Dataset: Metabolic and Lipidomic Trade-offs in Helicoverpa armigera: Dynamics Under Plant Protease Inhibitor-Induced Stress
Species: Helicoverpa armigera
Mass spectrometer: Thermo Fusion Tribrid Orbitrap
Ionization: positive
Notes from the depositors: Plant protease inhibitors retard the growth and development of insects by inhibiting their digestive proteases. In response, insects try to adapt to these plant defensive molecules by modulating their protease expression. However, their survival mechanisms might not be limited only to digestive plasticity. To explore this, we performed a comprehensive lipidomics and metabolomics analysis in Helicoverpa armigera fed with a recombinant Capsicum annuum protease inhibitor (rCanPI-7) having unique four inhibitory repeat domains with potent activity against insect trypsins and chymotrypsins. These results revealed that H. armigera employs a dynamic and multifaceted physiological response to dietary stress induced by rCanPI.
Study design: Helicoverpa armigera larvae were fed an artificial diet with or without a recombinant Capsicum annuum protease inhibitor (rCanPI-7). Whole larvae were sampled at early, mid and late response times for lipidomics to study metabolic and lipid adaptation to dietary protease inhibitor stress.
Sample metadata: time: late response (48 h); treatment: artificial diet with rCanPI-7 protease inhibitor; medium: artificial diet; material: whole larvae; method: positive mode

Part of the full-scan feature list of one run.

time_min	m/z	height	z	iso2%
3.42	522.424	1.6e5	-	-
3.42	1034.664	1.3e5	-	-
3.45	981.585	3.2e5	1	-
3.45	1046.160	3.1e5	-	-
3.45	312.324	3.0e5	-	-
3.45	1034.621	2.4e5	2	-
3.45	783.983	2.3e5	2	-
3.45	839.501	1.9e5	-	-
3.45	840.567	1.9e5	-	-
3.45	506.349	1.5e5	-	-
3.48	794.974	2.4e5	2	-
3.48	1133.665	2.0e5	-	-
3.48	291.230	2.0e5	-	-
3.48	1090.141	1.7e5	-	-
3.48	791.998	1.4e5	-	-
3.48	1031.646	1.3e5	1	-
3.48	844.597	1.1e5	-	-
3.51	1045.615	8.1e5	1	16
3.51	1055.646	4.2e5	2	-
3.51	828.533	4.2e5	-	-
3.51	556.438	2.9e5	-	-
3.51	870.614	2.0e5	-	-
3.51	705.416	1.0e5	-	-
3.51	358.356	7.2e4	-	-
3.54	954.646	1.0e6	1	19
3.54	444.365	4.9e5	-	-
3.54	890.617	2.6e5	1	-
3.54	347.196	2.0e5	-	-
3.54	344.350	1.7e5	-	-
3.54	932.664	1.4e5	-	-
3.54	394.292	9.4e4	-	-
3.54	841.571	9.4e4	-	-
3.54	285.240	4.6e4	-	-
3.57	331.222	1.0e6	1	-
3.57	1031.696	2.2e5	1	-
3.57	845.532	1.9e5	-	-
3.57	1053.677	1.8e5	-	-
3.57	843.612	1.1e5	-	-
3.57	1011.625	1.1e5	-	-
3.57	1003.567	1.0e5	-	-
3.57	1021.656	9.7e4	-	-
3.57	353.266	5.9e4	-	-
3.57	1113.601	5.7e4	-	-
3.60	512.411	2.4e5	1	-
3.60	1044.587	2.1e5	-	-
3.60	917.579	1.7e5	1	-
3.60	455.283	1.6e5	-	-
3.60	259.204	1.5e5	-	-
3.60	274.272	1.4e5	-	-
3.60	1089.638	1.4e5	-	-
3.60	1014.100	1.0e5	-	-
3.60	467.298	8.1e4	-	-
3.63	337.198	1.2e6	1	-
3.63	1047.146	5.2e5	2	-
3.63	351.178	5.1e5	-	-
3.63	462.295	5.1e5	-	-
3.63	964.585	3.2e5	1	30
3.63	449.275	2.0e5	-	-
3.63	1091.695	1.9e5	-	-
3.63	342.370	1.8e5	-	-
3.63	562.304	1.8e5	-	-
3.63	522.296	1.7e5	-	-
3.63	1046.115	1.7e5	-	-
3.63	977.632	1.2e5	-	-
3.63	1049.649	9.5e4	-	-
3.63	866.510	7.8e4	-	-
3.63	986.566	6.7e4	-	-
3.63	989.650	5.7e4	-	-
3.66	354.298	3.6e5	-	-
3.66	1069.712	3.2e5	1	-
3.66	467.276	3.2e5	-	-
3.66	986.592	2.1e5	1	-
3.66	1032.648	1.7e5	-	-
3.66	980.615	1.7e5	1	-
3.66	544.357	1.7e5	-	-
3.66	1027.666	1.3e5	-	-
3.66	815.502	1.3e5	1	-
3.66	1003.604	1.1e5	-	-
3.66	456.402	1.1e5	-	-
3.66	564.328	1.0e5	-	-
3.66	1134.669	9.6e4	-	-
3.66	334.301	4.7e4	-	-
3.69	468.386	3.4e5	-	-
3.69	468.280	1.7e5	-	-
3.69	485.265	1.4e5	-	-
3.69	522.415	1.3e5	-	-
3.69	1123.634	1.0e5	-	-
3.69	828.967	9.7e4	-	-
3.69	1037.112	8.5e4	2	-
3.69	742.278	6.1e4	-	-
3.72	1054.630	1.8e5	-	-
3.72	1092.697	1.3e5	-	-
3.72	352.181	1.3e5	-	-
3.72	786.975	1.2e5	-	-
3.72	333.167	1.0e5	-	-
3.72	586.239	7.1e4	-	-
3.72	1096.598	6.8e4	-	-
3.72	407.334	6.7e4	-	-
3.72	1060.153	6.6e4	2	-
3.72	479.294	6.2e4	-	-
